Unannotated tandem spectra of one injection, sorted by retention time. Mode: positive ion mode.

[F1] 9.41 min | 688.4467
tall (above 30% of base peak): 688.4469 | short (below 10%): 103.0732,115.0728,117.0873,133.0834,259.1657,313.1925,347.1960,403.2352,417.2491,419.2551,421.2366,425.2524,432.2637,435.2496,449.2682,461.7768,463.2778,475.2945,541.8262,668.4231,672.1721,681.4296,685.4265,685.7585,686.1026,686.4305,686.7467

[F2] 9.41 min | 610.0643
tall (above 30% of base peak): 610.0637 | short (below 10%): 87.0444,99.0814,115.0718,117.0906,133.0821,144.0714,177.1088,186.1233,271.1446,313.1862,377.2067,389.2464,395.7398,410.2487,435.2559,447.2885,453.2733,549.3170,563.3728,565.3475,579.3682,603.4048,607.3812

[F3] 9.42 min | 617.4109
tall (above 30% of base peak): 117.0875,131.0689,133.0850,175.1275,313.1933,319.1693,331.2040,336.1983,374.2231,375.2248,377.2081,380.7479,389.2454,403.2411,432.2618,435.2480,438.2814,447.2892,461.7768,490.3006,505.3253,539.9926,548.3486,596.0609,609.3752,614.7260,615.0587,615.3832

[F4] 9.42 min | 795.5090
tall (above 30% of base peak): 795.5138 | medium (10-30%): 447.2839 | short (below 10%): 115.0725,117.0898,157.1213,175.1310,215.1393,233.1698,234.1734,313.1921,331.2036,375.2307,389.2435,433.2702,491.3120,505.3235,549.3506,563.3675,607.3939,621.4116,665.4360,666.4397,723.4698,741.4682,741.8057,749.4716,781.5200,793.5229

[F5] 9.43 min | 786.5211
tall (above 30% of base peak): 786.5214 | short (below 10%): 115.0727,117.0887,144.0712,157.1018,175.1262,186.1169,233.1676,244.1566,313.1942,331.1981,389.2423,390.2456,446.2741,447.2814,448.2867,505.3225,506.3265,563.3620,621.4075,679.4437,680.4541,727.1322,732.4581,766.1523,766.4863,766.8109,767.1481

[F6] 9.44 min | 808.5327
tall (above 30% of base peak): 808.5334 | short (below 10%): 115.0738,117.0873,175.1290,375.2260,433.2613,447.2804,505.3220,549.3507,563.3696,607.3881,723.4733,734.7753,751.1479,751.8120,752.1483,766.1526,766.4824,766.8220,767.1514,781.5038,782.5030,804.8309,805.1578,805.5038,805.8330,806.4863,806.8096

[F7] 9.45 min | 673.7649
tall (above 30% of base peak): 673.7645 | short (below 10%): 87.0433,99.0783,117.0879,157.1165,175.1300,316.1776,319.1667,375.2239,377.2066,389.2427,391.2204,395.2405,405.2312,421.2323,432.2592,449.2674,477.2992,507.2999,521.3257,625.0618,625.4095,671.0719,671.7465,671.9124,672.1653

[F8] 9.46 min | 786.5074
tall (above 30% of base peak): 786.5081 | short (below 10%): 115.0695,117.0858,175.1235,186.1155,215.1368,233.1651,389.2346,447.2747,448.2787,505.3156,563.3514,564.3571,621.3919,622.3934,679.4324,737.4728,766.1395,766.4760,766.8070

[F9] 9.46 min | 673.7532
tall (above 30% of base peak): 673.7517 | short (below 10%): 117.0859,133.0755,157.1139,175.1245,313.1873,349.1632,361.2050,381.2185,388.2271,389.2305,402.2458,403.2298,417.2431,419.2424,424.7581,433.2534,446.2614,477.2818,496.8074,519.3013,521.3052,593.3649,639.1445,671.0683,671.8918,671.9036,672.1541

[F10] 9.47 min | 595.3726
tall (above 30% of base peak): 595.3712 | short (below 10%): 108.0832,117.0872,147.0984,186.1122,233.1659,255.1507,273.1755,331.1956,347.1901,359.2065,380.2418,388.2217,388.7285,389.2331,391.2112,405.2312,446.2778,447.2762,449.2445,463.2653,504.3068,505.3151,507.2910,563.3585,564.3497,592.1065

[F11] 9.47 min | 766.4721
tall (above 30% of base peak): 766.4713 | short (below 10%): 99.0753,108.0811,115.0714,117.0871,133.0808,144.0713,157.1160,166.0847,175.1252,215.1542,233.1645,349.1637,380.2066,381.7159,418.2339,447.2525,454.2628,467.2756,475.2982,521.3097,527.3046,593.3506,695.4286,711.7793,712.4234,718.1118,741.4232

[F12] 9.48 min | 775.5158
tall (above 30% of base peak): 117.0860,157.1151,175.1243,233.1665,313.1852,331.1922,371.2243,389.2352,445.2575,447.2743,505.3131,506.3144,561.3370,563.3535,619.3748,621.3916,679.4340,737.4724,752.1408 | medium (10-30%): 157.0949,186.1167,448.2763,487.3073,564.3558,622.3969,738.4761,751.4682,751.8048

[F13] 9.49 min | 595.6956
tall (above 30% of base peak): 595.6942 | short (below 10%): 87.0397,117.0836,186.1145,217.1104,233.1595,249.1539,331.1874,347.1818,371.2181,380.2224,388.2164,389.2242,390.2315,405.2186,417.2396,419.2444,429.2537,433.2462,445.2549,446.2580,447.2660,475.2795,505.2995,525.8229,534.3007,565.3275,579.3398

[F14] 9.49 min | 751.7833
tall (above 30% of base peak): 751.7833 | short (below 10%): 115.0685,133.0762,144.0655,177.1008,188.0887,305.1377,333.1697,389.2223,396.2112,454.2527,477.2785,498.2760,535.3137,549.3151,571.3162,692.0862,692.4467,697.4017,697.7564,702.7638,703.0876,748.7676,749.1042,749.4066

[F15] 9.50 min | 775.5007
tall (above 30% of base peak): 115.0687,117.0840,175.1220,331.1888,389.2276,447.2667,448.2689,505.3043,563.3391,621.3840,679.4180,737.4584,751.4471,751.7805,752.1168 | medium (10-30%): 99.0743,157.1121,233.1586,255.1427,313.1778,387.2125,390.2311,487.2975,503.2890,564.3442,677.3978,680.4265,752.4465

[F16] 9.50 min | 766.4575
tall (above 30% of base peak): 766.4564 | short (below 10%): 87.0390,89.0553,99.0734,108.0792,115.0680,117.0835,137.0977,175.1231,403.2101,439.2388,499.2607,505.2953,542.2883,549.2938,637.3823,701.4213,706.7590,707.0868,711.4244,712.0827,712.4104,719.4279,722.0924,722.4308,722.7685,727.2182,764.4067

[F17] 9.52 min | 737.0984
tall (above 30% of base peak): 737.0989 | short (below 10%): 117.0845,133.0738,166.0762,173.0825,173.1042,177.1009,233.1604,381.7022,388.2123,391.1967,425.2293,446.7516,503.2792,519.2890,527.2871,609.3416,621.3661,623.3489,683.3913,683.7423,688.0703,688.4037,689.0678,690.0529,717.4098,734.0729,734.4066

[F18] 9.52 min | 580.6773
tall (above 30% of base peak): 580.6760 | short (below 10%): 157.1095,313.1787,331.1806,366.6987,371.2130,380.2156,387.2185,389.2215,405.2068,419.2292,424.7408,429.2526,447.2596,448.2636,467.2814,477.2657,482.2744,505.2983,511.2862,561.5098,563.3335,564.3276

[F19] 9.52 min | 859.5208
tall (above 30% of base peak): 859.5231 | short (below 10%): 117.0810,157.1093,175.1220,186.1103,230.1302,244.1489,313.1741,331.1907,389.2208,419.2305,447.2641,477.2679,503.2925,505.2960,535.3010,593.3411,621.3691,651.3794,679.4045,709.4177,767.4591,787.4851,814.7977,815.1447,815.8068,825.4916,856.5235

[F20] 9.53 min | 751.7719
tall (above 30% of base peak): 751.7723 | short (below 10%): 87.0382,99.0727,133.0735,177.0976,347.1717,375.2010,377.1873,419.2183,426.2121,435.2233,447.2492,477.2554,483.2596,484.2537,498.2732,549.3281,553.2765,593.3231,653.3542,697.3909,704.7275,707.4160,707.7546,723.4277,732.4350,749.0923,749.4333

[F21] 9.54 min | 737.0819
tall (above 30% of base peak): 737.0824 | short (below 10%): 87.0361,99.0709,117.0815,133.0714,144.0626,173.0790,195.0953,347.1689,377.1786,382.1837,396.2060,419.2176,463.2480,468.2482,475.2621,477.2557,491.2657,535.2924,540.3021,581.2920,683.0374,688.3897,690.0487,734.4080,734.7318,735.0662,735.4030

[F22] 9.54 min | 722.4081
tall (above 30% of base peak): 722.4078 | short (below 10%): 144.0615,151.0677,175.1159,177.0981,345.1652,349.1474,377.1748,407.1859,432.2278,446.2434,454.2371,507.2649,565.2947,606.3406,609.3301,621.3428,653.3539,668.3679,673.7206,674.0422,674.3878,681.3730,719.3818,719.6404,719.7166,720.0622,720.3849

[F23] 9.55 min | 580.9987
tall (above 30% of base peak): 580.9989 | short (below 10%): 108.0722,115.0633,175.1162,331.1824,347.1616,351.1885,389.2156,399.1369,419.2096,447.2477,467.2625,468.2614,477.2660,482.2569,491.2779,505.2845,535.3093,563.3171,575.3385,579.2957

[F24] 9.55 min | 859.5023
tall (above 30% of base peak): 859.5040 | short (below 10%): 99.0686,117.0835,157.1055,331.1710,361.1866,389.2125,447.2490,477.2507,505.2858,563.3192,593.3267,594.3254,652.3678,709.4011,751.7758,800.1043,800.4605,800.7866,807.7719,814.7924,815.1198,815.4540,816.1429,825.4587,825.4904,826.4763,856.4810

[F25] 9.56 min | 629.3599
tall (above 30% of base peak): 629.3580 | short (below 10%): 87.0352,99.0714,108.0755,115.0638,117.0797,157.1075,175.1153,331.1765,377.1849,389.2104,405.2018,418.2091,424.7278,433.2365,435.2162,447.2444,463.2423,477.2528,491.2682,521.2729,535.2957,549.2960,551.2789,563.3243,580.9937,623.3361,627.8420

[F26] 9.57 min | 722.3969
tall (above 30% of base peak): 722.3961 | short (below 10%): 99.0690,108.0734,144.0606,157.1015,271.1194,347.1633,360.1725,361.1740,391.1885,403.2087,405.1974,418.7096,439.2307,447.2299,477.2365,505.2638,541.2783,563.3104,630.0186,673.3605,673.7136,674.3712,681.3669,719.7149,720.0289,720.3583,720.8947

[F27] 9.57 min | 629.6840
tall (above 30% of base peak): 629.6819 | short (below 10%): 115.0638,117.0777,133.0695,175.1145,261.1009,331.1675,375.1915,388.2000,389.2047,391.1851,395.2039,405.2020,447.2401,449.2185,463.2286,469.2517,493.2458,505.2811,535.2819,563.3120,607.3278,627.8296,628.0858

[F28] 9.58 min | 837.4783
tall (above 30% of base peak): 837.4794 | short (below 10%): 99.0700,117.0767,157.0844,175.1127,186.1026,234.1543,371.2002,389.2075,433.2271,447.2437,491.2660,505.2752,525.2943,549.2988,563.3148,607.3368,608.3339,621.3541,665.3693,679.3894,723.4055,737.4178,782.4379,785.4321,814.7858,815.1172,815.4462

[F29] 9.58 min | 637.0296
tall (above 30% of base peak): 99.0691,117.0783,133.0721,151.0694,186.1056,197.0892,275.1137,313.1596,319.1344,331.1716,351.1873,374.1844,389.2084,403.2029,432.2196,433.2187,435.2096,438.2327,447.2419,461.2439,505.2758,506.2747,519.2738,563.3101,615.0106,634.3461,634.6774,635.0756

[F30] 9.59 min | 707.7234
tall (above 30% of base peak): 707.7235 | short (below 10%): 99.0682,133.0722,157.1012,349.1403,352.1722,377.1747,381.1932,417.2196,419.2119,424.2217,432.2220,435.2122,447.2400,449.2223,475.2449,493.2384,507.2485,535.2793,595.2975,637.3400,667.3505,683.3449,688.0401,704.7067,705.0349,705.3784,705.6979

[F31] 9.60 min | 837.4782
tall (above 30% of base peak): 837.4777 | short (below 10%): 117.0756,175.1126,186.1007,215.1286,219.1326,244.1364,375.1913,389.2076,433.2330,438.2411,447.2433,503.2650,505.2747,549.2988,563.3215,564.3186,607.3312,622.3580,665.3658,679.3766,723.4014,737.4274,785.4319,785.7628,786.0973,815.1089,815.4454

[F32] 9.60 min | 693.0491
tall (above 30% of base peak): 693.0484 | short (below 10%): 89.0515,115.0623,117.0779,133.0693,361.1772,377.1694,389.2059,391.1854,419.2195,424.2159,435.2065,439.2279,446.2335,450.2254,477.2469,497.2654,511.2791,511.7843,594.3206,644.3553,644.6840,665.3721,673.3597,690.0339,690.3694,690.6862,691.3806

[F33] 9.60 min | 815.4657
tall (above 30% of base peak): 815.4684 | short (below 10%): 99.0690,117.0780,175.1127,186.1026,233.1487,291.1821,313.1609,331.1724,371.1961,389.2071,390.2104,447.2427,448.2415,505.2763,563.3113,621.3488,622.3594,679.3834,680.3835,737.4167,738.4293,755.4181,770.7557,771.0871,795.4514,796.4649,813.9153

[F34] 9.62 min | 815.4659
tall (above 30% of base peak): 815.4664 | short (below 10%): 117.0763,157.1042,175.1135,215.1160,233.1458,313.1574,331.1710,389.2035,390.2079,429.2346,447.2431,505.2735,506.2751,563.3119,564.3149,621.3453,622.3530,679.3822,737.4132,738.4188,770.7473,771.0907,771.4187,771.7649,795.4482

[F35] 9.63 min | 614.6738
tall (above 30% of base peak): 614.6727 | short (below 10%): 117.0764,342.1791,351.1908,389.2063,391.1805,405.2010,409.2191,409.7212,417.7156,446.2381,447.2412,449.2218,463.2363,467.7586,482.2634,491.2589,505.2776,506.2812,521.2666,563.3098,565.2888,579.3054,595.0771,611.8703,612.3531,612.8154

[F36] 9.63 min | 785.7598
tall (above 30% of base peak): 785.7612 | short (below 10%): 147.0879,166.0707,324.1396,360.1754,389.6901,397.1836,410.6971,432.7229,433.2094,455.2154,460.2344,462.2198,469.2320,497.2533,528.2566,578.7994,707.3945,731.3912,737.0729,737.3992,737.7308,739.0469,742.7208,766.3922,783.0809,783.4232,783.7253

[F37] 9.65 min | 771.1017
tall (above 30% of base peak): 771.1018 | short (below 10%): 157.1039,175.1133,305.1250,347.1680,418.2126,432.2396,435.2115,449.2278,461.7387,497.2647,505.2737,512.7815,570.3088,681.3777,683.3466,693.0610,707.3809,712.0640,717.0517,722.0794,722.4083,722.7429,723.0739,725.3838,768.0831,768.7440,769.0674

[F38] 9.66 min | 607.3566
tall (above 30% of base peak): 115.0638,117.0800,133.0737,175.1150,186.1036,233.1531,255.1308,331.1764,347.1696,380.2076,388.2036,389.2131,405.2056,408.2145,417.2238,417.7230,433.2375,438.2432,446.2432,447.2472,467.2637,475.2578,482.2603,503.2692,505.2820,533.2948,604.6710,605.8306

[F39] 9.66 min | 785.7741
tall (above 30% of base peak): 785.7756 | short (below 10%): 99.0698,117.0797,133.0716,157.1042,177.0988,240.8952,325.1381,425.2253,505.2666,557.2850,563.3140,563.8154,571.7918,593.3276,597.2897,621.3616,623.3430,637.3445,653.3602,693.0551,693.3859,709.3981,731.7379,732.3979,741.7521,742.0917,782.4374

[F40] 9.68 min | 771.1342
tall (above 30% of base peak): 771.1353 | short (below 10%): 115.0688,173.0895,188.0869,331.1718,349.1642,375.2014,404.2178,432.2405,437.2148,454.2560,491.2844,526.3004,534.3035,535.3083,563.3358,600.3461,600.8527,651.3924,692.7645,707.4205,708.0864,722.7805,725.4143,726.7759,727.1183,768.9645,769.4459

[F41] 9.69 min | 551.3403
tall (above 30% of base peak): 551.3410 | short (below 10%): 115.0662,134.0135,232.1226,329.1758,331.1895,360.1958,387.2266,389.2231,447.2648,458.2839,461.2549,494.1980,545.3352,546.3353

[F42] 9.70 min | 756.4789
tall (above 30% of base peak): 756.4803 | short (below 10%): 117.0875,133.0808,144.0723,177.1053,382.2164,395.2447,405.2395,425.2435,439.2617,461.2805,468.2912,490.3002,496.2870,498.3036,541.3291,541.8283,637.3949,664.4163,695.4395,707.4459,708.1175,710.4316,712.4319,723.4520,752.8109,753.4735,753.7866

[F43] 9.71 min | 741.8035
tall (above 30% of base peak): 741.8042 | short (below 10%): 89.0586,115.0704,117.0881,133.0808,175.1261,366.2191,374.2153,403.2329,405.2347,417.2567,432.2566,435.2405,446.7779,454.2740,475.2890,481.3013,511.3076,562.3440,592.3678,653.3926,663.4129,692.7740,693.1054,693.4354,693.7759,738.7842,739.7618

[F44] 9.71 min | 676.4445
tall (above 30% of base peak): 389.2379,396.2286,421.2256,447.2814,448.2820,454.2673,505.3165,621.4000,672.7503,673.0869,673.4233,673.7606 | medium (10-30%): 115.0713,117.0879,175.1250,331.2035,363.1913,364.1927,402.2458,438.7733,479.2685,512.3055,541.8383,563.3591,653.3866,673.9322,674.0887,674.4290

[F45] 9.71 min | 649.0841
tall (above 30% of base peak): 649.0812 | short (below 10%): 87.0423,89.0570,99.0781,108.0852,115.0724,117.0878,175.1274,233.1664,381.2271,389.2391,391.2151,395.2378,395.7382,419.2484,431.2619,433.2632,446.2706,447.2818,453.2834,477.2858,507.2986,549.3342,551.3239,600.3886,600.7164,646.3859,646.7225

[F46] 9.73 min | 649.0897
tall (above 30% of base peak): 649.0871 | short (below 10%): 117.0880,157.1194,175.1297,233.1704,239.1422,313.1862,331.1981,377.2060,388.2317,389.2403,405.2357,424.2615,433.2664,438.2798,439.2680,460.2951,463.2849,468.2862,489.2981,491.3063,505.3257,547.3313,549.3517,563.3658,593.3758,621.4056,647.4230

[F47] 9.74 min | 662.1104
tall (above 30% of base peak): 87.0421,108.0841,117.0901,133.0822,175.1281,233.1669,313.1913,319.1667,375.2241,380.2350,389.2456,403.2388,409.2583,432.2608,433.2668,438.2824,447.2846,448.2901,461.2795,489.3030,490.3008,490.8068,505.3243,548.8434,563.3644,621.4028,658.7567,659.4206

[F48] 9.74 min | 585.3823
tall (above 30% of base peak): 585.3802 | short (below 10%): 87.0435,99.0779,139.0677,157.1212,175.1265,233.1651,331.2036,375.2267,389.2454,400.7538,402.2475,433.2715,437.2794,438.2755,447.2821,505.3234,563.3611,579.8475,583.8601

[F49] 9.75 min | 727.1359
tall (above 30% of base peak): 727.1367 | short (below 10%): 89.0586,99.0790,117.0862,133.0851,177.1085,363.1902,377.2097,388.2383,417.2494,419.2518,425.2570,432.2620,433.2662,435.2437,475.2920,483.2913,490.3032,504.3197,507.3080,511.3122,512.3211,535.3309,548.3422,664.4355,678.4390,678.7751,725.4486

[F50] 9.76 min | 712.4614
tall (above 30% of base peak): 712.4614 | short (below 10%): 87.0441,117.0887,388.2326,391.2236,395.2458,405.2390,419.2518,421.2285,424.2649,449.2598,475.2995,490.3018,565.3503,637.3926,653.4006,663.4199,663.7637,664.0965,664.4309,665.4295,695.4319,709.4539,709.7737,710.1019,710.2104,710.4606,710.7293

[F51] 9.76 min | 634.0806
tall (above 30% of base peak): 634.0787 | short (below 10%): 99.0779,108.0823,117.0890,186.1199,233.1685,313.1916,333.1808,347.1966,371.2300,389.2433,405.2325,417.2535,438.2695,447.2846,449.2590,491.3038,505.3246,507.3055,519.3149,549.3492,563.3676,631.3906,631.6447,631.7216,631.9000,632.1511

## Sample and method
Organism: Mus musculus
Acquired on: maXis
Study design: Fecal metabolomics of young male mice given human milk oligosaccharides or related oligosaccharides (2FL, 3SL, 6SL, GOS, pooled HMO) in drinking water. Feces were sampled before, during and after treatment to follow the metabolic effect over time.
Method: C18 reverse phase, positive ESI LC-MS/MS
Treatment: GOS in drinking water
Material: feces
Time: day of treatment: d3
Treatment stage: Treatment
